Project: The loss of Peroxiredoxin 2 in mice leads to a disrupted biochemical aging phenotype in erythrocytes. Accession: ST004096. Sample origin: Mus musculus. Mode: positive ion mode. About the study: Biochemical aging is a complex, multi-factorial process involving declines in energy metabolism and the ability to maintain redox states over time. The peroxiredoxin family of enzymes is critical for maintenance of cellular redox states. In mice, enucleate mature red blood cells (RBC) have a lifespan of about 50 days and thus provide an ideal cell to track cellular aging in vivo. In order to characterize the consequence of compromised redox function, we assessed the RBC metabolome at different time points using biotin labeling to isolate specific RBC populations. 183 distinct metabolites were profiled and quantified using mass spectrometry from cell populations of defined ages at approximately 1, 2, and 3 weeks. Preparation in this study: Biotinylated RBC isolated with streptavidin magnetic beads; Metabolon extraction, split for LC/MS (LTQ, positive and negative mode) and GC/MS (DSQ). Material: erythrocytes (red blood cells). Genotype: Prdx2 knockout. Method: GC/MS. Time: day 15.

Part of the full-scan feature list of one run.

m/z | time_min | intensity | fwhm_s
96.2 | 9.63 | 1.1e5 | 3
74.3 | 9.64 | 7.9e4 | 2
96.0 | 9.66 | 6.4e4 | 1
76.0 | 9.67 | 5.9e4 | 2
96.2 | 9.71 | 2.1e5 | 2
285.3 | 9.71 | 9.7e4 | 2
66.2 | 9.71 | 6.4e4 | 1
84.1 | 9.71 | 2.5e5 | 1
70.1 | 9.71 | 2.5e5 | 1
54.2 | 9.71 | 2.3e5 | 1
127.4 | 9.71 | 2.1e5 | 2
89.1 | 9.71 | 1.9e5 | 2
66.8 | 9.71 | 1.8e5 | 2
268.0 | 9.71 | 1.7e5 | 1
99.1 | 9.71 | 1.7e5 | 1
85.1 | 9.71 | 1.7e5 | 2
105.0 | 9.71 | 1.5e5 | 1
257.3 | 9.71 | 1.4e5 | 1
286.3 | 9.71 | 1.3e5 | 1
60.0 | 9.71 | 1.3e5 | 2
53.1 | 9.71 | 1.1e5 | 1
142.1 | 9.71 | 1.1e5 | 1
199.1 | 9.71 | 1.0e5 | 1
87.1 | 9.71 | 1.0e5 | 1
266.2 | 9.71 | 9.3e4 | 1
88.1 | 9.71 | 7.8e4 | 2
79.3 | 9.71 | 7.7e4 | 2
173.2 | 9.71 | 7.6e4 | 1
91.1 | 9.71 | 7.5e4 | 2
126.0 | 9.71 | 7.2e4 | 1
241.2 | 9.71 | 7.0e4 | 2
188.4 | 9.71 | 6.8e4 | 1
92.9 | 9.71 | 6.6e4 | 3
265.4 | 9.71 | 6.5e4 | 2
200.0 | 9.71 | 6.3e4 | 2
94.1 | 9.71 | 6.0e4 | 2
90.0 | 9.71 | 5.7e4 | 1
115.1 | 9.72 | 2.6e5 | 2
58.1 | 9.72 | 2.5e5 | 1
171.2 | 9.72 | 2.2e5 | 2
